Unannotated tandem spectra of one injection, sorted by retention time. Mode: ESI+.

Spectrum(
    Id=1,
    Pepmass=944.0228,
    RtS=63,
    msms=[(107.9711, 851), (680.6841, 370), (684.4124, 111), (696.8767, 481), (740.6372, 518), (755.8649, 444), (773.6260, 573), (792.9885, 278), (817.8923, 352), (838.8464, 573), (858.3154, 999), (862.7526, 352), (926.7971, 666)]
)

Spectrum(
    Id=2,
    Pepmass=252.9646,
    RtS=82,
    msms=[(101.9502, 345), (123.9991, 239), (125.9593, 292), (138.9642, 389), (163.9772, 451), (168.9279, 362), (168.9693, 345), (179.9006, 416), (180.9593, 248), (182.9783, 248), (198.9240, 999), (200.9051, 274), (200.9477, 469), (201.9418, 380), (208.9307, 398), (216.9316, 663), (218.9373, 362), (234.9506, 707), (236.8516, 203), (236.8975, 380), (236.9465, 239), (245.9083, 230)]
)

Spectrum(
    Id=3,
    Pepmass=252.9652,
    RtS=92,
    msms=[(102.9636, 318), (106.9929, 437), (116.9652, 278), (138.9642, 205), (145.9766, 258), (156.9760, 245), (158.9245, 265), (167.9128, 562), (169.9720, 218), (171.0141, 218), (183.9164, 258), (198.9298, 463), (200.9280, 278), (206.9417, 218), (208.9249, 225), (216.9454, 913), (217.9391, 265), (218.9414, 232), (234.9492, 999), (235.9543, 218), (236.9649, 437), (237.9433, 225)]
)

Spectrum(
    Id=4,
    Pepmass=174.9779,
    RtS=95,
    msms=[(94.0645, 297), (94.8963, 264), (98.9760, 256), (106.9601, 347), (116.9266, 223), (118.9866, 305), (120.9376, 380), (124.9740, 371), (128.1107, 462), (136.9493, 206), (138.9545, 925), (139.9550, 330), (140.9729, 413), (156.9653, 999), (157.9627, 339), (158.9657, 528), (174.9802, 595)]
)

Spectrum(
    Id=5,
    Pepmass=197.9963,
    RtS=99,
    msms=[(92.0579, 174), (106.9908, 131), (107.0958, 358), (109.0989, 184), (111.8961, 163), (114.9505, 179), (116.9328, 147), (119.0863, 152), (120.9493, 263), (138.9508, 999), (139.9488, 189), (140.9528, 231), (141.0861, 179), (144.9036, 237), (146.9738, 163), (150.9625, 226), (153.1098, 147), (154.9476, 158), (156.9643, 820), (158.9628, 237), (174.9717, 242), (179.9779, 200)]
)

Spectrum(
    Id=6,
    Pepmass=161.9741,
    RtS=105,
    msms=[(98.0929, 163), (101.9504, 342), (103.9435, 163), (112.9578, 273), (114.0860, 237), (115.0553, 184), (116.9761, 200), (121.0428, 100), (124.9763, 200), (126.9644, 231), (128.9627, 210), (130.9308, 189), (133.0987, 258), (143.0745, 242), (144.0802, 999), (150.9702, 216), (160.0987, 184)]
)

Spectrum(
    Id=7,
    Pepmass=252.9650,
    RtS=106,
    msms=[(111.0472, 405), (124.9872, 306), (130.0118, 450), (134.9441, 342), (156.9460, 495), (161.9801, 432), (165.8994, 360), (180.9379, 369), (183.1075, 414), (188.9328, 477), (191.9100, 414), (192.9647, 378), (193.0809, 306), (198.9314, 648), (199.9301, 414), (216.8876, 360), (216.9394, 819), (217.9338, 945), (218.9377, 720), (227.1000, 369), (234.9505, 999), (235.9361, 477)]
)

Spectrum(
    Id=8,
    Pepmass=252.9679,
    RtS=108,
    msms=[(116.9350, 211), (119.0146, 195), (126.0307, 375), (133.9747, 187), (134.9256, 414), (134.9487, 320), (140.1256, 47), (150.9087, 367), (159.0449, 187), (167.9230, 406), (187.9165, 421), (191.9403, 312), (198.9303, 453), (198.9353, 687), (200.9247, 273), (208.9191, 328), (210.9232, 203), (216.9431, 999), (217.9441, 351), (234.9551, 968), (236.9566, 382), (252.9650, 289)]
)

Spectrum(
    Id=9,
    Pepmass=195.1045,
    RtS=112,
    msms=[(118.9171, 407), (120.9551, 268), (130.0282, 305), (138.9512, 638), (140.9563, 351), (156.9646, 999), (156.9985, 194), (158.9221, 361), (172.9771, 472), (174.9686, 786), (176.9709, 416), (178.9330, 509)]
)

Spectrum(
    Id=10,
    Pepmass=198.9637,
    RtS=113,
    msms=[(100.8900, 322), (102.9535, 371), (129.0677, 305), (134.9489, 297), (138.9523, 999), (139.9478, 330), (140.8760, 157), (140.9529, 363), (148.9666, 339), (156.9622, 818), (157.9626, 297), (158.9548, 512), (166.9549, 371), (174.9739, 685), (176.9763, 380), (178.9117, 289), (178.9357, 322), (196.9081, 347)]
)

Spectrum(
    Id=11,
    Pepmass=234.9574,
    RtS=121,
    msms=[(120.9815, 365), (121.9664, 278), (132.9587, 270), (148.9472, 325), (150.9653, 285), (163.1502, 270), (165.9048, 254), (177.8671, 317), (177.9202, 278), (178.9891, 103), (180.9221, 254), (182.9194, 246), (184.9817, 317), (186.9305, 159), (193.9256, 190), (194.7775, 143), (198.9293, 999), (199.9164, 246), (212.9403, 198), (216.9368, 666)]
)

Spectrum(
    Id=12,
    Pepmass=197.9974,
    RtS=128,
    msms=[(106.9908, 261), (116.9242, 223), (120.9485, 284), (134.9428, 269), (135.9470, 384), (136.9491, 392), (138.9568, 999), (139.9537, 353), (141.0767, 131), (156.9614, 315), (158.9621, 254), (166.9418, 338), (170.0679, 338), (173.9993, 269), (174.9707, 715), (176.9601, 307), (176.9787, 254), (177.0978, 223), (182.9082, 292), (191.0177, 400)]
)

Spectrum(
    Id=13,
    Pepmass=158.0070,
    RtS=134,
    msms=[(97.9549, 422), (104.0470, 448), (106.9663, 431), (106.9906, 517), (112.1112, 267), (113.9627, 405), (115.9668, 706), (116.9767, 810), (117.9317, 103), (118.9411, 207), (124.9773, 431), (125.9729, 456), (133.9796, 999), (134.9420, 250), (136.9377, 301), (138.9480, 336), (142.9820, 439), (152.9550, 319)]
)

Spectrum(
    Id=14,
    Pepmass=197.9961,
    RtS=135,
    msms=[(116.9265, 172), (120.8588, 276), (120.9529, 224), (122.9486, 184), (129.0450, 63), (132.0833, 235), (135.9239, 149), (137.9642, 190), (138.9494, 999), (139.9491, 149), (140.9563, 207), (156.9639, 488), (158.9722, 207), (159.9952, 103), (162.9365, 241), (166.9548, 155), (174.9746, 695), (175.9741, 212), (176.9417, 207), (176.9818, 218), (195.0245, 34)]
)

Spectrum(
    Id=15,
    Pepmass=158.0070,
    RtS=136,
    msms=[(59.9139, 223), (88.9528, 296), (106.9630, 999), (106.9912, 237), (107.0115, 237), (115.9654, 355), (116.9286, 230), (116.9788, 296), (117.9640, 151), (124.9747, 342), (125.9750, 381), (132.9516, 217), (133.9784, 743), (134.9399, 237), (134.9765, 677), (136.9375, 289), (144.9613, 237)]
)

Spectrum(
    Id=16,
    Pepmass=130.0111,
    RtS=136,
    msms=[(116.9298, 999), (116.9565, 109), (118.9604, 277)]
)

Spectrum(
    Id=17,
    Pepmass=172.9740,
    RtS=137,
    msms=[(74.0152, 226), (92.9026, 379), (96.9821, 266), (103.0705, 379), (117.9271, 314), (118.9256, 129), (119.9719, 387), (120.9494, 346), (126.9933, 419), (130.0166, 362), (138.9642, 524), (140.9467, 201), (148.9785, 153), (152.9513, 379), (153.2010, 153), (154.9506, 362), (154.9823, 379), (156.9135, 290), (156.9612, 999), (156.9833, 379), (157.1505, 153), (170.9634, 290)]
)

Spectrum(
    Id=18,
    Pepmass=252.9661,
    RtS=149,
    msms=[(129.9828, 251), (140.0057, 159), (151.9327, 291), (180.9250, 251), (196.8969, 291), (198.9315, 827), (199.9304, 232), (200.8855, 60), (200.9250, 265), (213.9259, 225), (216.9375, 734), (217.9359, 318), (218.9082, 278), (218.9446, 265), (219.9323, 298), (227.9379, 205), (232.9108, 232), (234.9514, 999), (235.9525, 271), (240.8814, 79)]
)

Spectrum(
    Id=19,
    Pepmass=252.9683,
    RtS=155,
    msms=[(120.0811, 314), (121.1018, 346), (130.0078, 354), (154.9454, 89), (165.8970, 338), (167.9181, 330), (173.9235, 161), (180.9247, 282), (183.9220, 411), (190.0674, 330), (194.8774, 298), (198.8848, 362), (198.9310, 330), (199.9304, 306), (205.9468, 354), (212.9170, 403), (212.9751, 274), (216.9376, 548), (223.9202, 322), (234.9523, 999), (238.1247, 169)]
)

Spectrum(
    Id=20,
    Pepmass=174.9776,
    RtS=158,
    msms=[(97.0096, 314), (106.9641, 262), (106.9917, 561), (115.9685, 314), (116.1143, 314), (116.9350, 233), (116.9759, 219), (117.9747, 226), (120.9528, 576), (123.9591, 365), (124.9984, 262), (133.9218, 284), (133.9771, 343), (137.0796, 277), (138.9536, 999), (139.9528, 350), (140.9562, 262), (154.9725, 365), (156.9613, 787), (157.9675, 372), (158.9671, 262), (174.9742, 875)]
)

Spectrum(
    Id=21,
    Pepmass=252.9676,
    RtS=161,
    msms=[(82.0726, 308), (116.9481, 413), (120.9529, 293), (127.0227, 285), (128.9614, 383), (128.9863, 293), (135.0784, 346), (140.9800, 278), (147.0440, 338), (150.9212, 285), (158.9257, 293), (174.9913, 338), (183.9096, 323), (184.9275, 496), (198.9184, 999), (200.0204, 293), (200.9278, 398), (208.9251, 308), (212.1248, 285), (216.9391, 308), (217.9356, 443), (235.9429, 691)]
)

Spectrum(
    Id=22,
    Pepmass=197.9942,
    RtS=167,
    msms=[(91.0146, 304), (116.9314, 542), (116.9783, 218), (118.9302, 225), (120.9552, 522), (122.9487, 337), (129.9624, 265), (134.9420, 218), (138.9508, 999), (138.9808, 337), (139.9492, 304), (140.9564, 165), (152.0014, 337), (156.9610, 516), (156.9691, 476), (157.9802, 199), (168.9643, 258), (169.9177, 212), (174.9748, 780), (176.9749, 212), (192.9843, 238), (193.9865, 179)]
)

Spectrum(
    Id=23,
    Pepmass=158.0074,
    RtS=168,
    msms=[(61.9852, 310), (97.9549, 999), (99.8511, 136), (101.9443, 292), (105.9641, 391), (106.9635, 254), (106.9859, 211), (112.0732, 248), (115.9689, 887), (116.9775, 279), (120.0157, 261), (120.9508, 273), (124.0280, 323), (124.9741, 583), (125.1254, 323), (133.9813, 571), (134.9373, 186), (134.9882, 298), (136.9400, 174), (142.9840, 304), (152.9550, 279)]
)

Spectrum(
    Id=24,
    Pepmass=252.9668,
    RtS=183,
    msms=[(100.9940, 348), (127.9711, 426), (138.9621, 287), (140.9210, 217), (156.9687, 269), (158.9247, 287), (164.9704, 287), (183.9059, 261), (198.9248, 365), (199.9220, 443), (200.9081, 243), (200.9272, 295), (205.9040, 278), (216.9371, 999), (218.9211, 252), (218.9476, 408), (223.0425, 243), (228.8764, 287), (234.9478, 773), (235.9492, 365), (236.9437, 374), (238.9178, 348)]
)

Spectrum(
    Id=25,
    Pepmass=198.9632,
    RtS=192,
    msms=[(74.9737, 197), (97.9626, 197), (106.9908, 84), (113.9625, 227), (116.9716, 227), (120.9388, 257), (122.9500, 401), (132.9630, 180), (134.9444, 425), (138.9545, 688), (139.9529, 371), (140.9585, 227), (141.9622, 305), (148.9469, 233), (150.9552, 335), (152.9498, 132), (156.9631, 999), (158.9536, 239), (158.9824, 245), (166.9649, 329), (174.9691, 431), (176.9815, 269)]
)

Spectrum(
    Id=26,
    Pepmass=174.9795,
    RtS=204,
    msms=[(52.9166, 328), (76.9426, 268), (90.9025, 149), (94.9002, 283), (96.9979, 336), (98.0948, 388), (98.9601, 224), (119.0864, 403), (120.9157, 276), (120.9420, 261), (134.9435, 149), (135.9193, 127), (138.9508, 999), (140.9469, 581), (140.9658, 239), (148.9471, 306), (156.9606, 313), (159.0853, 291), (159.1179, 89)]
)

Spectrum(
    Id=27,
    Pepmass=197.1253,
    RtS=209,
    msms=[(97.9667, 263), (110.0073, 285), (116.9309, 308), (120.9507, 315), (121.9421, 278), (126.9531, 368), (138.0601, 218), (138.9513, 886), (139.9449, 353), (140.9630, 233), (140.9823, 165), (150.9578, 270), (154.9899, 195), (156.9653, 218), (157.8976, 240), (159.1731, 113), (166.9651, 233), (174.9706, 999), (176.9813, 323)]
)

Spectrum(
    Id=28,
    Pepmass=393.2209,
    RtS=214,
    msms=[(130.0647, 520), (141.0512, 424), (149.0220, 999), (150.0888, 656), (169.0578, 397), (178.1170, 602), (196.9001, 588), (198.0721, 534), (210.0115, 602), (213.9700, 875), (215.9982, 574), (229.0937, 643), (230.9864, 438), (232.9781, 602), (233.9208, 410), (249.1500, 656), (271.0495, 534), (299.0633, 534), (312.1872, 547), (316.8145, 424), (322.9300, 670), (382.0690, 479)]
)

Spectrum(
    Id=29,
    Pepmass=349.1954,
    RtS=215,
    msms=[(123.8376, 656), (138.0604, 623), (142.0811, 623), (152.0679, 656), (164.9271, 721), (174.9752, 590), (183.1215, 590), (190.0841, 573), (193.0924, 623), (194.8748, 770), (197.7807, 999), (205.1281, 606), (221.0734, 656), (244.9672, 901), (253.0132, 737), (264.8787, 933), (286.8813, 557), (289.1783, 721), (291.1616, 606), (318.9292, 868), (339.8891, 787), (347.2081, 573)]
)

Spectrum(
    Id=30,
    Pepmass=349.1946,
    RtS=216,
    msms=[(129.1016, 799), (139.0418, 999), (147.0151, 636), (157.0410, 963), (177.0928, 709), (214.1269, 636), (216.9466, 599), (218.0885, 690), (229.1053, 508), (232.0035, 654), (238.8747, 817), (239.0870, 727), (244.1235, 744), (250.8867, 926), (267.9190, 599), (270.9016, 799), (281.1053, 472), (285.8907, 744), (291.1205, 654), (302.8574, 945), (319.8857, 799), (329.1936, 545)]
)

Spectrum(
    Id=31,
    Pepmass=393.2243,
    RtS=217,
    msms=[(130.9854, 250), (140.0387, 288), (149.0298, 999), (164.9167, 280), (168.0832, 212), (192.9954, 318), (196.0740, 409), (223.9679, 144), (228.9879, 318), (248.9234, 144), (249.1150, 204), (272.9661, 280), (293.1276, 189), (294.0347, 265), (320.2311, 310), (326.0378, 250), (330.3791, 363), (336.1964, 257), (341.0786, 288), (345.2338, 204), (354.8783, 303), (354.9308, 272)]
)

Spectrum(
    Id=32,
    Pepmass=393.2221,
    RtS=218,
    msms=[(111.1145, 760), (149.0250, 999), (149.0590, 326), (170.9831, 869), (231.9824, 825), (245.0044, 912), (259.0446, 673), (262.8481, 934), (312.3837, 891), (326.8794, 999), (336.8939, 738), (343.0628, 869), (355.1709, 565), (358.8187, 934), (372.9077, 869), (388.2047, 695), (389.0993, 977), (391.0648, 586)]
)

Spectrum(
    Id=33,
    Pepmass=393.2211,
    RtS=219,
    msms=[(96.8550, 999), (144.0666, 446), (149.0228, 767), (164.9321, 607), (171.0092, 535), (179.1995, 678), (191.0511, 696), (205.1366, 607), (207.0910, 393), (263.0251, 393), (274.8900, 517), (278.9373, 589), (279.1201, 553), (327.0198, 839), (333.0327, 910), (346.8631, 857), (347.1337, 624), (354.1290, 732), (354.8860, 482), (357.1693, 678), (391.1357, 553), (391.1869, 464)]
)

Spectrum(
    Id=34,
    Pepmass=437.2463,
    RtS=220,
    msms=[(163.0333, 576), (184.1544, 796), (220.0417, 592), (228.1124, 389), (290.3029, 576), (293.1618, 508), (296.0143, 745), (301.1489, 474), (307.0178, 897), (309.0753, 372), (310.0839, 288), (314.8440, 643), (326.8723, 389), (329.9056, 999), (332.0383, 372), (333.0436, 525), (343.2473, 542), (361.8450, 728), (362.8528, 812), (383.1625, 609), (399.8395, 558), (435.2552, 897)]
)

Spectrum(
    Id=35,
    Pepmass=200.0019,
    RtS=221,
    msms=[(102.0006, 395), (106.9890, 201), (113.9032, 209), (116.9288, 248), (120.9502, 666), (122.9491, 387), (134.9466, 356), (138.9514, 999), (140.9576, 240), (141.1124, 217), (143.9686, 209), (151.9474, 271), (156.9618, 565), (157.9827, 310), (158.9735, 503), (174.9809, 318), (192.9761, 318)]
)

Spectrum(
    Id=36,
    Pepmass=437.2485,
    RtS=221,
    msms=[(138.0579, 548), (169.0497, 709), (171.0221, 580), (195.0636, 677), (196.9612, 999), (229.0963, 483), (255.9689, 741), (272.9036, 580), (306.1116, 467), (321.9323, 419), (325.1113, 435), (327.2213, 500), (329.2008, 435), (330.3755, 773), (336.8463, 516), (350.0618, 483), (352.9425, 709), (361.2771, 483), (364.8001, 580), (376.3361, 790), (394.2079, 725), (419.2032, 435)]
)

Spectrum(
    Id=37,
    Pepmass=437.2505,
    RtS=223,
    msms=[(128.0702, 789), (136.0773, 660), (150.9114, 548), (173.1265, 693), (180.0690, 596), (194.1224, 644), (205.2163, 741), (218.9947, 500), (244.7427, 838), (253.8938, 999), (263.8202, 853), (275.0351, 660), (289.8620, 548), (342.8580, 693), (360.8588, 548), (366.1090, 580), (375.1478, 483), (384.8589, 821), (400.2613, 821), (403.0455, 918), (412.1871, 467), (421.2106, 532)]
)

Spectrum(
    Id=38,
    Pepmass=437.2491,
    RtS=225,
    msms=[(220.0476, 924), (239.0841, 660), (241.0825, 698), (254.0874, 999), (260.9189, 679), (263.9918, 943), (270.0573, 886), (278.9041, 792), (295.0323, 679), (300.1447, 641), (300.9624, 811), (307.1469, 830), (313.0032, 924), (314.1205, 886), (331.3061, 980), (345.2118, 735), (355.1260, 698), (356.9249, 754), (358.6944, 698), (373.0001, 660), (385.3708, 773), (435.3133, 773)]
)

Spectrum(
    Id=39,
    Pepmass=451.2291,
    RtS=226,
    msms=[(120.0485, 716), (211.0307, 622), (231.0863, 867), (232.0037, 792), (251.1455, 660), (265.0146, 735), (271.1869, 641), (299.1249, 622), (331.0019, 716), (331.1504, 999), (338.9209, 660), (347.1671, 660), (348.0986, 886), (358.0539, 735), (359.2487, 641), (372.8463, 735), (381.8430, 584), (391.1959, 924), (394.2081, 641), (430.7409, 735), (430.8896, 660), (436.8761, 641)]
)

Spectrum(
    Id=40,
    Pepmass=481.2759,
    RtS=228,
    msms=[(96.9902, 642), (185.0955, 518), (222.0331, 731), (235.9370, 518), (306.8539, 678), (310.8309, 642), (316.0848, 624), (331.3279, 874), (332.0165, 696), (337.8555, 696), (341.3398, 678), (346.2221, 999), (373.0654, 660), (380.8402, 553), (393.3826, 606), (401.0343, 589), (406.8546, 749), (436.9551, 553), (448.2563, 589), (463.2249, 606), (478.5002, 571), (479.7113, 660)]
)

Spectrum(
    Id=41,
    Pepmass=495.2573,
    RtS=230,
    msms=[(171.1499, 407), (240.1378, 491), (281.8803, 661), (287.0499, 542), (287.1241, 525), (291.1174, 508), (301.1145, 661), (302.9373, 457), (318.8404, 711), (338.8770, 999), (353.8409, 779), (377.0240, 508), (381.2560, 610), (400.3572, 932), (400.8153, 525), (402.8261, 610), (430.8609, 389), (437.2299, 576), (450.4547, 440), (493.0419, 525), (493.2541, 796), (493.3115, 423)]
)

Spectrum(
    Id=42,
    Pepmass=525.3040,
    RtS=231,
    msms=[(120.0813, 678), (170.9963, 732), (195.1027, 553), (208.0919, 732), (221.1237, 856), (224.0634, 553), (237.0359, 607), (244.8301, 589), (291.0122, 928), (297.0117, 838), (332.0385, 803), (353.9195, 696), (370.3909, 732), (390.3648, 571), (390.8761, 999), (401.0305, 856), (401.8520, 624), (402.2711, 750), (421.8076, 696), (451.9894, 642), (468.8408, 714), (483.2971, 946)]
)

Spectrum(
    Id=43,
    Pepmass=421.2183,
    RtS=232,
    msms=[(171.0197, 728), (179.0132, 457), (186.9850, 514), (236.1511, 400), (238.0328, 999), (239.0965, 514), (244.9049, 414), (251.8273, 571), (256.0105, 599), (261.8586, 728), (262.0648, 400), (274.8406, 628), (293.8712, 685), (295.0666, 599), (295.1931, 485), (308.8970, 671), (321.1367, 500), (328.8654, 471), (333.1673, 428), (344.8385, 714), (373.9618, 500), (383.4003, 585)]
)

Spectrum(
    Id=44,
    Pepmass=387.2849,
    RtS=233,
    msms=[(132.0744, 424), (149.0262, 288), (164.0362, 336), (164.9117, 352), (177.1274, 320), (178.1203, 248), (203.0184, 328), (205.1287, 999), (206.1441, 400), (207.1513, 296), (232.8260, 264), (242.8410, 280), (264.8722, 192), (271.9807, 392), (275.8479, 208), (284.9025, 304), (307.1505, 312), (320.9192, 376), (321.3722, 344), (346.9855, 288), (347.8870, 216), (357.1469, 408)]
)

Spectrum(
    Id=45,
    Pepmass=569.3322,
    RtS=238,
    msms=[(168.0601, 635), (172.1119, 507), (184.1084, 523), (185.1090, 492), (188.1133, 428), (203.1459, 492), (301.1039, 476), (303.2940, 619), (325.1688, 523), (379.0709, 682), (379.8580, 492), (408.0597, 587), (410.7378, 714), (419.2767, 619), (446.7615, 555), (454.2853, 635), (454.7351, 603), (462.8864, 523), (475.3184, 444), (493.2625, 444), (547.0861, 841), (567.2776, 999)]
)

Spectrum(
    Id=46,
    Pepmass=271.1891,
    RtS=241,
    msms=[(113.0594, 297), (117.0450, 371), (128.0049, 243), (139.0113, 257), (151.1193, 263), (168.0832, 358), (171.1064, 310), (182.0992, 398), (184.1127, 250), (185.1175, 635), (192.9677, 310), (195.0858, 594), (196.1074, 257), (197.1177, 257), (198.1275, 459), (199.1322, 250), (210.1011, 270), (211.1202, 250), (212.1421, 297), (219.0182, 250), (226.1571, 999), (226.1804, 364)]
)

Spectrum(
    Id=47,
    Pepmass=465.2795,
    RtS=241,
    msms=[(157.0909, 804), (158.0778, 869), (175.1461, 804), (180.9997, 869), (183.1078, 760), (229.1626, 847), (229.8953, 847), (296.9702, 999), (308.9107, 760), (321.8716, 912), (325.0215, 869), (327.1960, 782), (337.2409, 999), (337.2719, 825), (340.3328, 804), (348.8674, 890), (352.8826, 782), (376.0041, 760), (378.3581, 934), (414.8461, 934), (427.1584, 890), (446.8623, 869)]
)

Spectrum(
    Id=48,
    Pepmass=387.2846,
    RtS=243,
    msms=[(98.9225, 100), (103.0748, 136), (111.8837, 109), (116.1252, 90), (128.0634, 95), (167.1067, 114), (178.1176, 280), (179.1169, 233), (205.1303, 999), (206.1343, 204), (207.1138, 100), (232.0702, 107), (247.0804, 87), (250.8899, 131), (250.9939, 87), (275.8377, 126), (279.8553, 112), (280.9018, 112), (288.9309, 100), (292.0348, 119), (297.1315, 90), (339.1259, 100)]
)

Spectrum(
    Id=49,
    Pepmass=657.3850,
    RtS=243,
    msms=[(135.0483, 540), (179.0290, 459), (220.0002, 419), (229.1174, 419), (230.1187, 540), (246.1390, 527), (257.1357, 540), (270.1225, 621), (300.8310, 432), (315.1435, 999), (368.2371, 594), (384.0745, 716), (397.1058, 607), (522.8365, 513), (526.2280, 527), (529.0076, 662), (550.9380, 567), (578.0128, 486), (605.6782, 432), (641.3231, 459), (642.3063, 432), (655.2283, 432)]
)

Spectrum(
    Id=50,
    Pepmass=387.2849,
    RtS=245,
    msms=[(99.1325, 87), (136.0750, 91), (149.0372, 80), (178.1204, 624), (179.1250, 82), (193.9479, 91), (205.0711, 123), (205.1299, 999), (206.1376, 263), (214.0892, 96), (223.1407, 94), (227.1065, 82), (254.8780, 76), (255.9022, 85), (272.0135, 127), (276.8438, 136), (277.0922, 98), (284.0196, 109), (298.2202, 76), (302.8715, 91), (320.8657, 107), (322.8438, 91)]
)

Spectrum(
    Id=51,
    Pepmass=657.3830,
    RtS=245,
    msms=[(228.1349, 999), (241.0701, 460), (246.1460, 513), (287.1556, 368), (315.1478, 486), (349.2135, 526), (353.2008, 486), (394.8130, 473), (415.2032, 657), (460.8762, 579), (483.9842, 486), (489.2880, 421), (491.1035, 421), (502.7811, 513), (547.8454, 500), (550.7469, 394), (576.0816, 447), (580.0726, 565), (643.3615, 605), (649.2512, 381), (654.3325, 486), (655.3117, 394)]
)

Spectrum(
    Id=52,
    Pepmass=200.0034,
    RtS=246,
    msms=[(101.0201, 251), (111.0495, 258), (112.9537, 165), (120.9537, 708), (121.9555, 311), (122.9462, 298), (128.0635, 377), (135.9381, 212), (138.9537, 999), (139.9587, 265), (140.9612, 265), (151.0803, 172), (154.9703, 291), (155.0843, 311), (156.9639, 311), (157.0885, 251), (158.9689, 397), (173.9157, 265), (173.9682, 357), (174.9738, 582), (176.9763, 291), (194.9915, 212)]
)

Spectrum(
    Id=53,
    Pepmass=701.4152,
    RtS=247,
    msms=[(194.0420, 509), (205.1107, 647), (206.0239, 784), (224.1526, 999), (305.1790, 411), (319.6686, 627), (447.1863, 666), (448.8124, 490), (472.0261, 392), (480.4828, 882), (483.7211, 255), (494.9214, 509), (509.8253, 764), (571.1569, 490), (577.4195, 999), (577.7974, 490), (580.7961, 607), (593.1840, 666), (622.2531, 686), (672.4169, 392), (697.3815, 882), (699.3856, 745)]
)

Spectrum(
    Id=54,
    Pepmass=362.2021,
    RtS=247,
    msms=[(133.0838, 781), (143.0649, 908), (156.1420, 781), (160.0281, 672), (163.1298, 781), (164.9243, 654), (180.9461, 690), (183.1492, 727), (189.0918, 999), (205.1271, 581), (207.1711, 563), (262.9319, 908), (274.2269, 709), (280.8984, 690), (285.1071, 800), (287.1406, 727), (287.3362, 654), (297.0525, 690), (313.1967, 618), (320.9082, 727), (328.2589, 908), (337.0691, 709)]
)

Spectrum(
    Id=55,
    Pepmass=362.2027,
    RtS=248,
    msms=[(102.0649, 182), (124.0790, 166), (133.0849, 182), (145.0812, 174), (156.1390, 553), (157.1457, 174), (164.9243, 166), (181.0854, 178), (183.1496, 999), (183.9976, 151), (184.1461, 148), (205.1301, 269), (209.1237, 148), (236.9713, 185), (248.9422, 170), (265.1862, 148), (268.9592, 189), (279.0235, 204), (283.1947, 155), (300.9725, 182), (318.6801, 166), (340.8911, 185)]
)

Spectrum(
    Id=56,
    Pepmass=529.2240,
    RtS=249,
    msms=[(120.8874, 92), (133.0872, 77), (136.0752, 216), (205.1365, 85), (248.1097, 162), (265.1368, 144), (276.1288, 71), (292.1417, 92), (307.2689, 79), (321.1234, 999), (322.1263, 195), (323.1325, 124), (338.1528, 190), (339.1555, 104), (378.1492, 76), (403.1814, 83), (410.1733, 77), (456.1886, 107), (467.1731, 77), (484.1849, 204), (485.1882, 104), (486.1784, 82)]
)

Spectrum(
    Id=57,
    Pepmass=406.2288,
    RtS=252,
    msms=[(134.0878, 386), (144.0736, 534), (166.0867, 999), (176.0269, 475), (177.1060, 386), (215.0772, 396), (226.0127, 554), (256.0929, 425), (260.8607, 396), (263.1642, 455), (271.8622, 494), (276.9361, 386), (299.1245, 445), (299.9030, 485), (320.8403, 415), (335.8678, 425), (345.2484, 415), (350.8589, 554), (363.2050, 445), (379.3574, 514), (398.6936, 455), (403.7168, 940)]
)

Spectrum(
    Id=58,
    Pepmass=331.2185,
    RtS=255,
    msms=[(116.8944, 313), (145.0214, 999), (152.9551, 842), (163.0282, 744), (174.0732, 803), (181.1310, 842), (185.1090, 783), (203.1147, 725), (208.0660, 744), (209.0490, 862), (213.8649, 920), (219.0361, 823), (229.1265, 803), (236.8734, 666), (242.1436, 803), (245.9961, 215), (255.0941, 588), (267.9778, 686), (290.9102, 959), (292.8824, 588), (329.1938, 901), (329.2191, 842)]
)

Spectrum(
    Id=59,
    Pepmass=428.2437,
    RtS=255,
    msms=[(135.1132, 500), (160.0358, 532), (255.0623, 725), (255.1322, 887), (265.2123, 645), (266.1596, 822), (317.2146, 693), (323.9677, 806), (345.0047, 999), (347.9017, 532), (348.3548, 902), (359.3807, 902), (369.8776, 645), (371.1227, 677), (371.8592, 661), (376.9698, 500), (380.8440, 741), (383.8992, 806), (385.9141, 725), (392.6566, 612), (398.2809, 628), (425.2111, 612)]
)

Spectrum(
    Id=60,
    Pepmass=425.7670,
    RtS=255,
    msms=[(242.1095, 818), (259.1889, 636), (290.8898, 636), (299.9102, 708), (306.9794, 490), (313.2075, 763), (314.0957, 599), (318.0091, 799), (319.0641, 872), (330.9729, 563), (333.8541, 563), (334.8622, 708), (345.9073, 799), (346.0962, 563), (350.9861, 999), (356.8497, 799), (360.8537, 708), (361.2660, 618), (369.3304, 818), (386.2308, 799), (397.2448, 890), (424.1802, 890)]
)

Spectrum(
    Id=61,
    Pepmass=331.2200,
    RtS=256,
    msms=[(46.9927, 375), (111.0831, 767), (132.9611, 607), (135.1156, 767), (136.9238, 500), (156.0749, 268), (187.1102, 660), (195.9237, 624), (198.8851, 553), (199.0704, 714), (239.0965, 607), (250.0617, 821), (252.9308, 375), (253.8655, 874), (254.8940, 446), (257.1551, 696), (260.0966, 553), (269.9266, 821), (274.8684, 999), (278.8610, 767), (296.8677, 660), (329.2067, 624)]
)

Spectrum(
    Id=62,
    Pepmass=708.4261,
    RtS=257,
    msms=[(177.1089, 466), (275.1212, 400), (277.1751, 314), (326.1466, 314), (359.6526, 618), (407.2122, 533), (428.8059, 381), (472.7447, 437), (505.2478, 381), (515.3188, 495), (533.3246, 304), (554.8323, 361), (578.3292, 304), (609.3260, 304), (611.3102, 314), (619.3577, 342), (655.7182, 333), (664.6163, 323), (690.3950, 999), (691.4000, 323), (693.3935, 390), (702.0945, 428)]
)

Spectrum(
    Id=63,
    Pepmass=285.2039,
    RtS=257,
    msms=[(117.0366, 293), (151.9330, 250), (161.0649, 362), (169.0914, 250), (176.9131, 250), (183.1115, 250), (184.1107, 394), (184.1411, 237), (185.1181, 999), (186.1268, 418), (196.9308, 237), (199.9251, 243), (203.9128, 362), (204.9002, 243), (210.1240, 293), (212.1462, 462), (213.1614, 250), (224.1444, 306), (227.1247, 293), (236.8859, 275), (240.1740, 437), (268.1757, 256)]
)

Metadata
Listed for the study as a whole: Acropora, Porites
Mass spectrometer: maXis
Preparation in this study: Tissue discs extracted in 70% methanol/30% water; Bruker maXis qTOF, water-acetonitrile gradient with 0.1% formic acid, 0.5 ml/min, positive mode data-dependent MS/MS.
Extract: 70% methanol
Setting: Vostok island
Transect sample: A
Method: maXis qTOF positive mode
Material: coral or algae tissue disc
Title: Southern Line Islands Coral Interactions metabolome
